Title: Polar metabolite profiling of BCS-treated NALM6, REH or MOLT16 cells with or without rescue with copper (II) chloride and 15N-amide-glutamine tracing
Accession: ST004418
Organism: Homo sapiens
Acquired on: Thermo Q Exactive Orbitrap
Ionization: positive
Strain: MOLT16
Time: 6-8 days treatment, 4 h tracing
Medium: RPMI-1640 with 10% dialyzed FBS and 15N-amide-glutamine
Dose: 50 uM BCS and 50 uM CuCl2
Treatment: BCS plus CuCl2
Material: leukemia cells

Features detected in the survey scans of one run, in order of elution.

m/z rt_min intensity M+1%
525.147 7.26 5.4e5 26
121.081 7.26 5.2e5 -
201.087 7.26 5.0e5 -
325.063 7.26 5.0e5 -
347.107 7.26 4.8e5 -
385.086 7.26 4.7e5 -
195.077 7.26 4.6e5 -
109.040 7.26 4.6e5 -
417.113 7.26 4.1e5 -
199.072 7.26 4.1e5 -
213.087 7.26 4.0e5 -
367.003 7.26 4.0e5 -
186.040 7.26 3.4e5 -
190.108 7.26 2.9e5 -
259.092 7.26 2.8e5 -
143.045 7.26 2.8e5 -
317.096 7.26 2.6e5 -
455.090 7.26 2.5e5 -
125.035 7.26 2.5e5 -
311.107 7.26 2.5e5 -
183.077 7.26 2.4e5 -
261.144 7.26 2.3e5 -
306.117 7.26 2.1e5 -
341.096 7.26 2.1e5 -
559.997 7.26 2.1e5 -
388.986 7.26 2.1e5 -
190.084 7.26 1.9e5 -
328.076 7.26 1.9e5 -
272.123 7.26 1.8e5 -
241.082 7.26 1.8e5 -
158.027 7.26 1.7e5 -
325.102 7.26 1.5e5 -
476.036 7.26 1.5e5 -
140.034 7.26 1.4e5 -
316.112 7.26 1.3e5 -
255.060 7.26 1.3e5 -
437.079 7.26 1.3e5 -
357.091 7.26 1.2e5 -
772.061 7.26 1.2e5 -
521.098 7.26 1.1e5 -
256.081 7.26 9.5e4 -
217.118 7.26 9.3e4 -
301.102 7.26 9.1e4 -
309.128 7.26 8.9e4 -
158.165 7.26 8.7e4 -
415.097 7.28 7.2e5 17
344.107 7.28 6.3e5 17
130.050 7.28 5.7e5 -
452.075 7.28 4.7e5 -
454.054 7.28 4.5e5 -
413.081 7.28 4.3e5 23
244.080 7.28 3.8e5 -
149.071 7.28 3.8e5 -
121.040 7.28 3.3e5 -
176.038 7.28 2.2e5 -
353.118 7.28 2.0e5 -
373.123 7.28 2.0e5 -
373.086 7.28 2.0e5 -
313.065 7.28 1.5e5 -
334.076 7.28 1.5e5 -
457.064 7.28 1.4e5 -
218.085 7.28 1.2e5 -
345.128 7.28 1.2e5 -
313.102 7.28 1.2e5 -
328.112 7.28 1.2e5 -
391.133 7.28 1.1e5 -
151.050 7.28 1.1e5 -
350.058 7.28 1.1e5 -
329.060 7.28 1.1e5 -
354.102 7.28 9.5e4 -
428.128 7.28 9.4e4 -
363.139 7.28 8.9e4 -
366.090 7.28 8.7e4 -
75.076 7.30 8.7e5 -
258.060 7.30 5.2e5 -
371.053 7.30 4.8e5 -
328.063 7.30 3.6e5 -
425.139 7.30 3.0e5 -
174.076 7.30 2.9e5 -
242.066 7.30 2.5e5 -
233.065 7.30 2.1e5 -
196.061 7.30 2.0e5 -
434.128 7.30 1.8e5 -
329.096 7.30 1.7e5 -
375.101 7.30 1.5e5 -
88.112 7.30 1.4e5 -
284.076 7.30 1.4e5 -
515.060 7.30 1.4e5 -
146.027 7.30 1.4e5 -
470.140 7.30 1.3e5 -
188.092 7.30 1.3e5 -
299.085 7.30 1.3e5 -
187.108 7.30 1.2e5 -
482.086 7.30 1.2e5 -
376.134 7.30 1.1e5 -
227.103 7.30 9.8e4 -
393.035 7.30 9.7e4 -
401.081 7.30 9.5e4 -
378.102 7.30 8.9e4 -
121.063 7.30 8.3e4 -
272.076 7.33 6.9e5 15
318.080 7.33 4.0e5 -
117.068 7.33 3.9e5 -
137.035 7.33 3.4e5 -
274.079 7.33 3.2e5 -
391.097 7.33 3.1e5 -
377.118 7.33 2.8e5 -
307.112 7.33 2.6e5 -
421.144 7.33 2.4e5 -
386.093 7.33 1.9e5 -
244.093 7.33 1.8e5 -
431.092 7.33 1.5e5 -
283.085 7.33 1.4e5 -
258.072 7.33 1.3e5 -
116.067 7.35 6.9e5 -
155.045 7.35 6.2e5 -
184.061 7.35 5.8e5 -
278.099 7.35 4.9e5 -
399.102 7.35 4.5e5 -
538.005 7.35 3.2e5 -
288.070 7.35 1.6e5 -
181.061 7.35 1.6e5 -
383.053 7.35 1.5e5 -
165.066 7.35 1.4e5 -
121.088 7.35 1.3e5 -
178.035 7.35 1.3e5 -
329.004 7.35 1.3e5 -
313.142 7.35 1.1e5 -
347.096 7.35 1.0e5 -
168.066 7.35 8.4e4 -
175.072 7.38 3.1e5 -
241.154 7.38 2.7e5 -
372.138 7.38 1.8e5 -
135.055 7.38 8.0e4 -
320.077 7.40 3.1e5 -
174.998 7.40 2.0e5 -
438.123 7.40 1.7e5 -
326.106 7.40 9.1e4 -
302.097 7.40 8.8e4 -
194.103 7.43 2.8e5 -
189.124 7.43 1.4e5 -
221.113 7.45 7.1e5 -
211.071 7.45 2.0e5 -
341.046 7.45 1.9e5 -
463.089 7.45 1.6e5 -
305.068 7.45 1.6e5 -
85.028 7.45 1.5e5 -
286.054 7.45 1.3e5 -
365.117 7.45 1.0e5 -
139.087 7.45 8.0e4 -
192.087 7.48 8.1e5 -
319.064 7.48 5.6e5 -
228.050 7.48 3.3e5 -
173.045 7.48 2.7e5 -
149.045 7.48 2.3e5 -
279.058 7.48 2.1e5 -
786.159 7.48 1.7e5 -
150.128 7.48 1.6e5 -
485.070 7.48 1.6e5 -
419.074 7.48 1.2e5 -
400.105 7.48 1.1e5 -
386.167 7.48 9.6e4 -
122.097 7.50 7.8e5 -
344.057 7.50 3.7e5 -
381.044 7.50 3.4e5 -
263.090 7.50 2.2e5 -
421.037 7.50 1.6e5 -
263.056 7.50 1.4e5 -
182.092 7.50 1.4e5 -
193.109 7.50 1.1e5 -
203.056 7.50 1.0e5 -
127.039 7.50 9.0e4 -
308.133 7.52 7.7e5 -
321.128 7.52 6.1e5 14
289.072 7.52 4.2e5 -
113.035 7.52 3.7e5 -
183.029 7.52 2.7e5 -
499.067 7.52 1.9e5 -
453.173 7.52 1.7e5 -
167.034 7.52 1.4e5 -
87.044 7.52 1.4e5 -
379.106 7.52 1.3e5 -
198.186 7.52 1.3e5 -
179.034 7.52 1.1e5 -
156.075 7.55 8.3e5 -
147.044 7.55 7.2e5 -
119.049 7.55 6.6e5 -
367.048 7.55 4.2e5 -
390.119 7.55 4.2e5 -
428.092 7.55 4.0e5 -
155.034 7.55 3.2e5 -
383.137 7.55 3.0e5 -
173.082 7.55 3.0e5 -
144.096 7.55 2.9e5 -
206.103 7.55 2.2e5 -
555.110 7.55 2.0e5 -
389.030 7.55 1.8e5 -
212.103 7.55 1.7e5 -
228.061 7.55 1.6e5 -
761.582 7.55 1.6e5 -
703.008 7.55 1.5e5 -
547.129 7.55 1.3e5 -
260.087 7.55 1.2e5 -
366.052 7.55 1.2e5 -
181.050 7.55 1.0e5 -
178.159 7.55 8.6e4 -
227.055 7.57 8.0e5 -
169.061 7.57 4.3e5 -
209.045 7.57 3.5e5 -
126.066 7.57 2.5e5 -
118.065 7.57 2.0e5 -
113.023 7.57 1.9e5 -
167.093 7.57 1.9e5 -
155.093 7.57 1.7e5 -
170.093 7.57 1.6e5 -
149.082 7.57 1.6e5 -
304.084 7.57 1.5e5 -
138.103 7.57 1.3e5 -
194.113 7.57 1.3e5 -
169.109 7.57 1.2e5 -
229.154 7.57 1.2e5 -
142.061 7.57 1.2e5 -
91.054 7.57 1.2e5 -
195.088 7.57 1.0e5 -
221.065 7.57 9.9e4 -
71.013 7.57 8.8e4 -
197.045 7.60 6.1e5 -
137.082 7.60 3.9e5 -
141.018 7.60 2.4e5 -
279.070 7.60 2.3e5 -
389.118 7.60 2.1e5 -
221.085 7.60 2.0e5 -
129.092 7.60 1.5e5 -
139.119 7.60 1.2e5 -
114.066 7.60 9.7e4 -
130.061 7.60 9.5e4 -
153.066 7.62 4.6e5 -
263.087 7.62 2.2e5 -
399.069 7.62 2.1e5 -
377.087 7.62 2.1e5 -
399.145 7.62 2.1e5 -
153.114 7.62 2.1e5 -
263.094 7.62 1.6e5 -
366.138 7.62 1.3e5 -
318.117 7.62 1.1e5 -
123.100 7.62 1.0e5 -
304.102 7.62 9.8e4 -
123.092 7.62 7.9e4 -
262.091 7.65 4.9e5 -
233.113 7.65 1.5e5 -
393.289 7.65 1.2e5 -
130.123 7.65 1.1e5 -
251.185 7.65 1.1e5 -
301.031 7.67 3.3e5 -
150.076 7.67 2.7e5 -
143.034 7.67 2.1e5 -
275.074 7.67 1.8e5 -
303.117 7.67 1.2e5 -
229.199 7.67 1.1e5 -
344.096 7.67 9.6e4 -
164.056 7.70 8.3e5 -
99.079 7.70 3.7e5 -
302.086 7.70 2.5e5 -
124.092 7.70 1.6e5 -
123.079 7.70 1.5e5 -
451.119 7.70 1.4e5 -
301.052 7.70 1.4e5 -
390.102 7.70 1.1e5 -
128.107 7.70 1.0e5 -
326.083 7.70 9.5e4 -
498.083 7.70 7.9e4 -
126.055 7.72 2.4e5 -
144.029 7.72 2.3e5 -
333.128 7.72 1.6e5 -
290.099 7.72 1.4e5 -
431.093 7.72 1.2e5 -
234.077 7.74 2.0e5 -
308.036 7.74 1.3e5 -
138.092 7.74 9.6e4 -
198.149 7.74 8.6e4 -
205.191 7.74 8.3e4 -
170.045 7.77 1.7e5 -
316.112 7.77 1.2e5 -
365.090 7.77 8.8e4 -
430.090 7.79 4.1e5 -
286.054 7.79 3.4e5 -
224.059 7.79 2.4e5 -
194.085 7.79 1.3e5 -
343.074 7.79 1.1e5 -
128.082 7.79 1.0e5 -
172.142 7.79 8.5e4 -
186.040 7.79 8.0e4 -
261.060 7.82 3.4e5 -
160.133 7.82 2.4e5 -
299.086 7.82 1.7e5 -
257.026 7.82 1.7e5 -
177.087 7.82 9.9e4 -
380.117 7.82 9.5e4 -
198.077 7.82 9.2e4 -
718.570 7.82 8.5e4 -
304.065 7.84 9.1e5 -
331.112 7.84 1.1e5 -
334.052 7.84 1.1e5 -
434.110 7.84 8.1e4 -
318.078 7.87 6.3e5 -
289.054 7.87 4.9e5 -
290.086 7.87 2.8e5 -
241.082 7.87 8.5e4 -
230.113 7.89 7.0e5 -
144.066 7.89 5.1e5 -
231.030 7.89 4.2e5 23
400.097 7.89 3.4e5 -
317.096 7.89 3.3e5 -
329.047 7.89 2.9e5 -
319.112 7.89 2.5e5 -
308.096 7.89 1.5e5 -
227.183 7.89 1.4e5 -
231.061 7.89 1.3e5 -
415.155 7.89 1.1e5 -
328.106 7.89 9.5e4 -
346.123 7.89 8.8e4 -
270.059 7.89 8.2e4 -
89.035 7.92 3.1e5 -
171.040 7.92 3.1e5 -
345.091 7.92 1.4e5 -
110.024 7.92 1.1e5 -
168.066 7.92 1.1e5 -
341.097 7.92 9.8e4 -
426.124 7.94 1.6e5 -
248.076 7.97 8.4e5 -
359.107 7.97 7.5e5 18
327.102 7.97 7.0e5 -
236.014 7.97 6.9e5 -
246.001 7.97 5.5e5 -
173.092 7.97 3.9e5 -
385.127 7.97 1.7e5 -
311.107 7.97 1.5e5 -
568.085 7.97 1.3e5 -
168.077 7.99 6.7e5 -
347.107 7.99 3.4e5 -
205.082 7.99 3.2e5 -
209.049 7.99 2.3e5 -
379.086 7.99 1.3e5 -
330.080 7.99 1.0e5 -
232.081 8.01 8.5e5 12
296.071 8.01 2.3e5 -
379.097 8.01 1.2e5 -
251.988 8.01 1.1e5 -
313.142 8.01 9.8e4 -
403.097 8.04 6.4e5 18
261.107 8.04 4.4e5 -
222.061 8.04 2.0e5 -
191.038 8.04 1.7e5 -
370.073 8.04 1.6e5 -
146.081 8.04 1.2e5 -
346.087 8.04 1.2e5 -
348.091 8.06 3.3e5 -
100.063 8.06 2.6e5 -
125.084 8.06 2.3e5 -
128.118 8.06 2.2e5 -
99.075 8.06 1.5e5 -
194.118 8.06 1.4e5 -
85.040 8.06 1.4e5 -
448.119 8.06 1.3e5 -
328.022 8.06 1.3e5 -
362.107 8.06 8.2e4 -
304.113 8.09 3.5e5 -
367.016 8.09 2.1e5 -
128.082 8.09 1.3e5 -
376.133 8.09 9.7e4 -
149.027 8.11 7.8e5 -
417.113 8.11 4.2e5 -
87.092 8.11 2.7e5 -
247.128 8.11 1.7e5 -
130.159 8.11 1.3e5 -
74.024 8.11 1.2e5 -
224.076 8.11 9.9e4 -
272.087 8.11 9.6e4 -
90.091 8.11 9.4e4 -
138.076 8.11 9.1e4 -
203.055 8.14 3.5e5 -
384.091 8.14 2.3e5 -
810.129 8.14 2.2e5 -
402.093 8.14 1.8e5 -
178.134 8.14 1.5e5 -
154.044 8.14 1.2e5 -
416.128 8.14 1.1e5 -
256.045 8.16 7.9e5 -
307.039 8.16 4.0e5 -
154.990 8.16 2.0e5 -
426.986 8.16 1.5e5 -
422.031 8.16 1.5e5 -
215.055 8.16 1.3e5 -
278.026 8.16 1.1e5 -
375.082 8.19 3.4e5 33
286.102 8.19 2.5e5 -
229.062 8.19 1.7e5 -
181.058 8.19 1.5e5 -
281.043 8.19 1.5e5 -
413.110 8.19 1.4e5 -
